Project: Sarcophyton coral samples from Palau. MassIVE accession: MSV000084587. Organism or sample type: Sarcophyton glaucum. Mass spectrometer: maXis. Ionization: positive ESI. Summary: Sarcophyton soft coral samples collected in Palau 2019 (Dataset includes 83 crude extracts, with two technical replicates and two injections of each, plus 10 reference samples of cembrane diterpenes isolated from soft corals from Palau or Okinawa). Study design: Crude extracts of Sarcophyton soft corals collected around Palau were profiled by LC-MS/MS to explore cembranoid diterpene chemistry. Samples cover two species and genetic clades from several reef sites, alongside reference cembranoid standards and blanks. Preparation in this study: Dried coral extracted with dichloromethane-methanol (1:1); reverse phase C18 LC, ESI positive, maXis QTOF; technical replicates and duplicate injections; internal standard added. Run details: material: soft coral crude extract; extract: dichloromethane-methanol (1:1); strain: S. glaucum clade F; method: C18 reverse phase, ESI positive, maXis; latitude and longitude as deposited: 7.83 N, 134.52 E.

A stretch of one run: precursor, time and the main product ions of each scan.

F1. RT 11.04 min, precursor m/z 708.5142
peak_mz	Int.
551.3271	100
607.3910	94
495.2622	88
663.4545	68
608.3944	40
552.3296	38
664.4580	35
496.2669	31
439.1969	16
609.3978	8
665.4604	7
553.3334	7
497.2701	6
440.2023	5

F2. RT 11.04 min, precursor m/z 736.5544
peak_mz	Int.
736.5554	100
672.5556	28
480.3073	22
416.3063	15
673.5582	12
481.3111	7
417.3090	4
614.5467	3
418.3199	2
674.5620	2
358.2981	2
630.5416	2
482.3108	2
74.0589	1
374.2961	1
615.5491	1
631.5463	1

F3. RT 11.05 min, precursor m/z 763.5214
peak_mz	Int.
101.0379	100
760.5931	20
377.2206	16
334.3004	13
459.3292	12
378.2249	11
395.3268	11
335.3040	10
394.3245	10
761.5955	9
458.3247	8
108.0165	8
102.0951	7
417.3106	6
440.3113	6
102.0427	5
416.3120	5
398.3022	5
441.3174	5
460.3252	4
133.9999	4
399.3040	4

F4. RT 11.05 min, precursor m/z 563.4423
peak_mz	Int.
563.4418	100
307.1909	13
95.0154	4
560.5186	3
308.1936	3
149.0693	2
135.0885	1
107.0530	1
121.0708	1
561.5217	1
561.4514	1
147.0902	1
161.0713	1
285.2046	1
163.0877	1
161.1082	1
217.1392	1
131.0591	1
169.0774	1
211.1268	1

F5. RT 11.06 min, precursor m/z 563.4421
peak_mz	Int.
563.4418	100
307.1910	13
95.0155	3
308.1938	3
560.5211	3
149.0695	2
121.0706	1
135.0892	1
145.0740	1
561.5239	1
119.0555	1
133.0719	1
561.4571	1
107.0537	1
159.0910	1
285.2086	1
93.0358	1
147.0902	1
161.0706	1
211.1289	1
163.0876	1

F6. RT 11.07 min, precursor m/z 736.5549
peak_mz	Int.
736.5545	100
672.5569	26
480.3072	25
416.3076	18
673.5576	11
481.3118	7
454.2904	5
417.3136	5
669.5479	4
614.5494	4
674.5599	3
418.3214	2
615.5528	2
630.5459	2
331.1782	2
482.3062	2
631.5584	2
600.5376	2
455.2976	1
734.5720	1
358.3015	1
369.3409	1

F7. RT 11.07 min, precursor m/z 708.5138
peak_mz	Int.
495.2620	100
551.3266	98
607.3901	94
663.4529	61
608.3950	38
552.3315	33
664.4580	31
496.2656	30
439.1986	19
609.4002	7
665.4583	7
440.1965	6
639.4947	5
497.2715	5
553.3339	4
640.4972	4
706.0067	3

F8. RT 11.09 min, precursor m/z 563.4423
peak_mz	Int.
563.4421	100
307.1906	12
560.5208	5
95.0155	4
308.1938	3
149.0696	2
561.5219	1
161.0714	1
107.0536	1
121.0713	1
131.0569	1
285.2072	1
145.0744	1
159.0917	1
93.0359	1
157.0753	1
135.0887	1
119.0550	1
105.0379	1
147.0906	1

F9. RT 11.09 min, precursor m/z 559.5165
peak_mz	Int.
559.5161	100
307.1907	31
95.0155	8
149.0698	6
161.0712	2
145.0751	2
131.0566	2
308.1944	2
285.2089	2
159.0905	2
133.0730	2
107.0530	1
175.0896	1
119.0554	1
121.0706	1
175.1240	1
105.0381	1
135.0885	1
147.0890	1
169.0767	1
211.1271	1
163.0871	1

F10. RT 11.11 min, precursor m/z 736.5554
peak_mz	Int.
736.5549	100
480.3095	38
672.5541	33
416.3068	25
673.5591	17
481.3103	12
417.3111	8
733.5770	7
614.5499	6
674.5654	5
734.5939	5
482.3111	5
369.3471	5
418.3165	5
670.5412	4
315.1869	4
454.2932	4
161.1061	4
455.2944	4
111.0844	3
147.0896	3
358.3029	3

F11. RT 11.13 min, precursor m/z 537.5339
peak_mz	Int.
282.2649	100
283.2686	20
299.2921	20
281.2798	18
300.2974	4

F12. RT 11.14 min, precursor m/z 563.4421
peak_mz	Int.
563.4417	100
560.5189	25
561.5212	7
307.1903	5
308.1932	2
95.0147	1
149.0689	1
121.0719	1
559.5158	1
109.0696	1
119.0556	1
197.1117	1

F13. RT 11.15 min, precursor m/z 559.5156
peak_mz	Int.
559.5158	100
307.1884	4
95.0147	1

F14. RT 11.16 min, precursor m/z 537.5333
peak_mz	Int.
282.2653	100
299.2934	17
281.2803	16
283.2709	15
264.2523	4
300.2966	4

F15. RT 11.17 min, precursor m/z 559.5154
peak_mz	Int.
559.5156	100
307.1908	3
95.0141	1
557.4470	1
557.4866	1
149.0676	1
107.0544	1

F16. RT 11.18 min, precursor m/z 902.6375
peak_mz	Int.
834.6475	100
835.6507	54
836.6550	15

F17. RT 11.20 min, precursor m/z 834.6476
peak_mz	Int.
834.6483	100
831.6136	1
831.1205	1
496.3195	1
832.1163	1

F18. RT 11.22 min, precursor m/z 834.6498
peak_mz	Int.
834.6495	100
831.6237	3
226.9347	2
831.1196	2
830.6214	1
832.7022	1
832.6357	1
832.1077	1
831.6930	1
706.6222	1
357.1925	1
704.6082	1
563.4684	1
496.3254	1

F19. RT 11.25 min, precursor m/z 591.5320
peak_mz	Int.
591.5322	100
335.2809	26
336.2821	6
588.5591	3
589.5165	3
588.5059	3
589.4763	3
310.2989	2
589.4389	2
337.2595	1
332.2518	1

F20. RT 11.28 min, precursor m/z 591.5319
peak_mz	Int.
591.5319	100
335.2795	28
588.5417	12
589.5399	8
336.2855	6
589.4379	4
310.2974	3
332.2545	2
333.2653	2
309.3153	2
589.3748	2
588.4530	2
588.3849	2
545.5443	1

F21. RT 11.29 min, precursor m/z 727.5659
peak_mz	Int.
727.5667	100
319.1761	72
685.4371	14
320.1802	12
349.1892	6
686.4436	6
149.1062	3
588.5330	3
589.5374	3
381.3422	2

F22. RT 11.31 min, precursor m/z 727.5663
peak_mz	Int.
727.5659	100
319.1755	70
320.1805	14
685.4387	13
349.1883	12
686.4412	7
315.1806	3
321.1799	2
381.3419	2

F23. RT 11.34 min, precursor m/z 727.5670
peak_mz	Int.
727.5661	100
319.1761	60
349.1885	27
685.4389	19
686.4441	6
320.1776	6
350.1910	3
725.5856	3
315.1821	3
161.1068	2
104.0743	2
687.4355	2
147.0879	2
321.1791	2

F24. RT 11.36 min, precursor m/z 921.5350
peak_mz	Int.
625.2214	100
643.2328	44
626.2244	43
627.2217	40
645.2319	18
644.2310	13
628.2216	11
921.5317	11
903.5244	11
642.2252	9
904.5300	9
646.2310	6
905.5303	6
593.1930	6
583.2113	6
919.6860	5
565.1979	4
594.1972	3
906.5214	3

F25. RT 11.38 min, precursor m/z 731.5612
peak_mz	Int.
731.5603	100
349.1881	88
350.1921	19
728.5629	16
729.5706	8
319.1779	7
383.3609	7
381.3430	6
428.3723	6
147.0899	4
320.1792	3
161.1058	3
135.0910	3

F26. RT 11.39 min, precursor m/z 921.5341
peak_mz	Int.
625.2208	100
626.2252	39
643.2336	34
627.2206	33
644.2353	14
645.2330	11
628.2245	11
903.5250	10
919.6888	9
642.2217	9
921.5313	8
904.5275	8
646.2297	6
593.1972	5
583.2117	5
905.5284	4
639.2836	4
918.5851	4
621.2700	4
594.1961	4
595.1908	4
622.2838	3

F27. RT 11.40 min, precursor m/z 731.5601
peak_mz	Int.
349.1882	100
731.5621	81
350.1906	10
728.5790	6
161.1066	5
729.5867	4
383.3577	4
381.3440	4
147.0891	3

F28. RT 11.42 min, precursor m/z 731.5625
peak_mz	Int.
731.5612	100
349.1887	96
350.1919	21
729.6108	5
728.5700	5
381.3397	4
161.1057	4
147.0887	3

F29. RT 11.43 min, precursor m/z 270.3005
peak_mz	Int.
270.3003	100
186.1998	28
226.2335	19
187.2025	8
102.0941	6
227.2367	5
83.0506	5
184.1819	5
230.1189	4
268.2568	3
134.9780	3
203.0037	3
254.2275	3
69.0288	3
97.0708	2

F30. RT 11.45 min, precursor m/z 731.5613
peak_mz	Int.
731.5607	100
349.1888	98
350.1923	21
383.3599	3

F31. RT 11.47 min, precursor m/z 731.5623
peak_mz	Int.
349.1882	100
731.5629	98
350.1900	19
729.5971	4
381.3419	3

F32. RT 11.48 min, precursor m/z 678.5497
peak_mz	Int.
678.5482	100
422.3003	29
614.5489	28
615.5527	15
358.2989	12
423.3045	11
331.2529	4
359.3003	3
675.5936	3
616.5626	2
360.3124	2
136.0465	2
383.3561	2
424.2990	2
676.5929	2
206.1326	1
675.5296	1
676.5048	1
663.5339	1
407.2905	1

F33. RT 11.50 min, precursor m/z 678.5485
peak_mz	Int.
678.5480	100
422.3003	38
614.5482	30
358.2990	19
615.5501	13
423.3024	10
359.3019	4
616.5536	3
136.0441	3
360.3152	2
424.2995	2
220.1487	2
331.2488	2
383.3547	2
675.5892	2
150.0622	2
676.5983	1
290.2319	1

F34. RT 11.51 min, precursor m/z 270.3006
peak_mz	Int.
270.3003	100
186.2008	32
226.2337	17
268.2459	6
102.0945	5
184.1859	4
227.2343	3
187.2020	3
148.0591	2
230.1340	2

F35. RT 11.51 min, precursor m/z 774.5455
peak_mz	Int.
163.9831	100
774.5485	97
772.5743	80
732.5051	73
731.5082	65
120.9345	41
633.5209	37
463.2179	36
771.6172	34
634.5223	29
307.2852	27
226.9316	15
145.9693	13
733.4988	12
184.0521	11
135.0874	10
651.5364	9
611.5356	9
464.2196	8
161.1046	8
228.1762	8
308.2893	8

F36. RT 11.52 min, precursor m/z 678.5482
peak_mz	Int.
678.5480	100
422.2997	41
614.5487	29
615.5504	17
358.3006	15
423.3049	10
359.3038	3
331.2509	3
136.0444	2
424.2961	2
675.5889	2
150.0636	2
616.5542	2
220.1492	2
383.3578	2
147.0896	1
663.5281	1
161.1078	1

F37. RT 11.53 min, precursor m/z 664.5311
peak_mz	Int.
664.5328	100
600.5316	39
408.2809	37
601.5357	17
344.2819	15
409.2874	11
136.0454	4
345.2794	4
369.3451	3
602.5280	3
661.4772	3
662.5054	3
410.2784	3
599.5031	3
346.3000	2
649.5120	2
293.1219	2
147.0910	2
603.4534	2
466.4567	2
257.2131	2
158.9399	2

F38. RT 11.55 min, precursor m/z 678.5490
peak_mz	Int.
678.5486	100
422.2991	41
614.5477	29
358.2980	14
615.5551	14
423.3044	12
359.3000	4
279.1029	3
424.3019	3
360.3137	2
675.5770	2
331.2532	2
150.0651	2
136.0461	2
616.5616	2
383.3567	2
135.0914	2
220.1474	1

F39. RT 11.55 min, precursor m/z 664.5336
peak_mz	Int.
664.5310	100
408.2851	36
600.5318	34
344.2822	19
601.5377	15
409.2878	14
136.0449	6
410.2885	5
345.2837	5
369.3437	4
346.2932	4
661.5377	4
662.5562	3
602.5370	3
158.9371	3
599.4948	3
370.3394	2
293.1299	2
467.4584	2
600.4651	2
97.0696	2
226.9329	2

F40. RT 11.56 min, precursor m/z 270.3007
peak_mz	Int.
270.3001	100
186.1987	34
226.2322	17
184.1837	6
102.0953	3
230.1273	3
187.2050	2

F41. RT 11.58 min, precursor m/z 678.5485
peak_mz	Int.
678.5470	100
422.2987	46
614.5501	41
615.5519	17
358.2990	14
423.3037	11
383.3624	6
279.1046	5
424.2975	5
675.5757	4
359.3018	4
161.1076	3
676.5499	3
675.4932	3
616.5562	3
676.5069	3
676.6086	3
360.3156	3
175.1237	2
220.1459	2
293.1271	2
149.1048	2

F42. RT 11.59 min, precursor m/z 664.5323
peak_mz	Int.
664.5325	100
600.5300	41
408.2849	29
344.2809	17
601.5331	11
409.2838	7
599.4985	7
662.5253	6
226.9312	5
346.2934	5
661.5314	5
369.3451	4
345.2827	4
602.5471	4
603.4664	3
410.2835	3
662.4720	2
293.1238	2
406.2719	2
649.5053	2
646.5092	2
661.4800	2

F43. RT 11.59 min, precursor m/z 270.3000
peak_mz	Int.
270.3005	100
186.1997	42
226.2363	20
187.2036	8
102.0974	3
230.1197	3
227.2364	3
85.0676	3

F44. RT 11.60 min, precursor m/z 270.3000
peak_mz	Int.
270.3005	100
186.1994	35
226.2331	25
187.2008	6
227.2412	6
268.2451	5
102.0935	5
184.1842	4
114.0956	3
231.1068	3
254.2333	2
230.1250	2
148.0674	2

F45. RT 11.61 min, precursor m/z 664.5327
peak_mz	Int.
664.5308	100
600.5306	38
408.2843	37
601.5346	23
344.2783	19
661.5443	10
599.4926	7
410.2802	7
603.4592	6
662.5275	6
369.3429	5
409.2852	5
226.9317	5
378.2763	4
598.5125	4
646.5251	4
136.0455	4
346.3034	3
466.4597	3
161.1061	3
647.5289	3
345.2805	3

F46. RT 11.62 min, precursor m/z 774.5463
peak_mz	Int.
731.4987	100
774.5474	82
772.5724	74
163.9838	55
633.5214	37
732.5006	31
463.2197	22
771.6047	22
120.9365	12
145.9720	12
634.5198	11
184.0516	10
733.5018	10
226.9302	9
307.2827	8
651.5228	8
365.2631	7
387.2406	7
741.5823	6
631.4384	6
446.2655	6
611.5567	6

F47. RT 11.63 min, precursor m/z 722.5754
peak_mz	Int.
722.5741	100
438.2941	28
658.5740	23
374.2943	15
659.5773	11
685.4360	9
719.5508	8
439.2996	7
591.4780	4
686.4338	4
349.1907	4
720.5612	3
376.3037	3
440.2973	3
255.1919	3
375.2926	2
152.0398	2
307.2480	2
660.5867	2
377.3135	2
707.5494	2
333.1975	2

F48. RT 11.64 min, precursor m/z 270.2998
peak_mz	Int.
270.3015	100
186.1995	38
226.2347	20
227.2384	5
86.0607	3
142.1326	3
187.2043	3
268.2509	3
184.1846	3
204.0393	3
134.9747	2
97.0681	2

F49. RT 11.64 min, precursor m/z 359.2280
peak_mz	Int.
359.2274	100
357.1928	32
300.3115	9
301.3166	5
156.9608	4
219.1167	4

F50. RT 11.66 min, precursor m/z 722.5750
peak_mz	Int.
722.5745	100
438.2962	28
658.5756	23
374.2953	16
659.5754	10
439.2992	8
685.4398	5
375.2959	4
720.5538	3
719.5536	3
660.5850	3
590.5485	2
686.4467	2
440.2908	2
349.1937	1
587.5574	1
236.1457	1
376.3107	1
707.5438	1
307.2478	1
311.1341	1
152.0421	1

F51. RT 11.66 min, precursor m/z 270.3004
peak_mz	Int.
270.3004	100
186.2000	33
226.2337	25
187.2032	5
105.0385	5
100.0795	4
254.2264	4
69.0314	4
184.1840	3
227.2426	3
134.9748	2
212.0651	2

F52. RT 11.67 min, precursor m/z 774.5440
peak_mz	Int.
731.5005	100
772.5693	99
774.5460	55
163.9828	52
732.5089	33
771.5869	30
633.5292	28
771.6248	26
120.9359	25
634.5302	23
463.2168	21
363.2057	18
307.2878	16
145.9688	15
95.0524	13
709.5618	12
733.4960	9
389.2595	9
427.2498	8
612.5485	8
175.1229	8
97.0691	8

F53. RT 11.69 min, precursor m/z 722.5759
peak_mz	Int.
722.5758	100
438.2956	28
658.5754	25
659.5814	12
374.2934	12
439.3005	7
685.4424	6
375.2993	5
719.5560	3
166.0574	2
315.1830	2
590.5458	2
720.5234	2
660.5778	2
440.2984	2
152.0414	2
587.5358	1
147.0910	1
376.3085	1
661.6071	1
358.2942	1
686.4311	1

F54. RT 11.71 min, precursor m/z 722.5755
peak_mz	Int.
722.5761	100
438.2957	37
658.5748	26
374.2936	18
659.5800	9
439.3020	8
685.4405	7
376.3111	4
307.2499	3
152.0438	3
720.5790	3
686.4273	2
720.5196	2
358.2996	2
660.5868	2
375.2944	2
719.5778	2
166.0614	2
93.0357	1
463.3417	1
315.1721	1
440.2972	1

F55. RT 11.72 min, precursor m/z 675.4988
peak_mz	Int.
293.1227	100
675.4976	79
294.1260	15
383.3577	9
149.1076	8
161.1091	7
422.2972	6
175.1280	6
614.5422	5
203.1584	4
135.0891	4
133.0712	4
109.0695	4
215.1605	3
189.1416	3
615.5523	3
147.0895	3

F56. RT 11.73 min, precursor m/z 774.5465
peak_mz	Int.
772.5772	100
774.5476	82
731.5037	76
163.9835	41
771.5992	38
732.5002	28
633.5157	27
120.9358	17
463.2179	17
363.2055	13
634.5328	12
733.5104	11
145.9718	10
611.5332	9
311.2650	9
307.2880	9
651.5446	8
121.0676	7
203.1601	7
445.2588	7
228.1796	7
184.0544	7

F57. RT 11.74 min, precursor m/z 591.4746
peak_mz	Int.
591.4737	100
307.1924	20
588.5468	11
308.1941	5
589.5536	5
95.0152	5
320.2270	4
285.2049	3
335.2465	3
589.3843	3
588.5023	3
107.0525	2
161.0734	2
349.2680	2
462.4047	2
119.0545	2
121.0692	2
456.9923	1
177.1385	1
147.0943	1
310.3050	1
321.2768	1

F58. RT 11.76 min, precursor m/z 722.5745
peak_mz	Int.
722.5747	100
438.2961	27
658.5771	19
685.4342	17
374.2902	14
659.5812	12
315.1806	9
719.5170	7
719.5729	6
439.2971	6
333.1913	5
720.5256	5
686.4428	4
331.1667	4
311.1378	4
375.2924	4
359.2162	4
720.5813	3
358.1904	3
440.2944	3
226.9340	3
311.2111	3

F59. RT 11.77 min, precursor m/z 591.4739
peak_mz	Int.
591.4741	100
307.1899	20
588.5547	7
320.2307	5
149.0721	4
95.0146	4
335.2472	3
308.1948	3
123.0506	2
589.5558	1
135.0867	1
150.0752	1
327.3254	1
175.0880	1
119.0585	1
307.2554	1
589.4352	1
363.2886	1
123.0867	1
285.2099	1
121.0714	1
588.4898	1

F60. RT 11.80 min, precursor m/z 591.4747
peak_mz	Int.
591.4736	100
307.1905	14
308.1942	4
588.5516	4
95.0149	4
320.2300	3
335.2440	3
149.0690	2
589.5507	1
307.2472	1
161.1069	1
145.0752	1
133.0706	1
107.0551	1
121.0716	1
356.3809	1
185.1069	1
325.2047	1
183.0927	1
159.0941	1
161.0727	1
327.3284	1

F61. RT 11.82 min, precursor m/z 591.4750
peak_mz	Int.
591.4750	100
307.1890	6
335.2462	4
588.5490	4
308.1941	3
107.0543	2
95.0152	2
589.5583	2
336.2456	2
589.4197	1
320.2301	1
161.1051	1
133.0746	1
135.0889	1
285.2111	1
262.2328	1
339.2152	1
158.9389	1
157.0741	1
573.5256	1
147.0904	1
589.3501	1

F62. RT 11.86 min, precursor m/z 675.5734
peak_mz	Int.
383.3586	100
147.0888	30
161.1076	29
384.3617	27
175.1250	15
422.2980	12
243.1925	10
149.1051	10
135.0892	9
675.5688	8
672.5009	8
672.9989	7
109.0691	7
257.2110	7
614.5442	6
163.1215	6
189.1447	6
176.1305	6
385.3662	6
229.1765	5
261.2459	5
151.1226	5

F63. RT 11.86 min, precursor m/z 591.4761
peak_mz	Int.
591.4797	100
588.5493	32
335.2436	14
589.4213	8
307.1897	8
356.3776	7
542.5311	6
589.3851	5
310.2976	5
320.2260	4
321.2287	4
181.0614	4
355.1777	4
589.5754	4
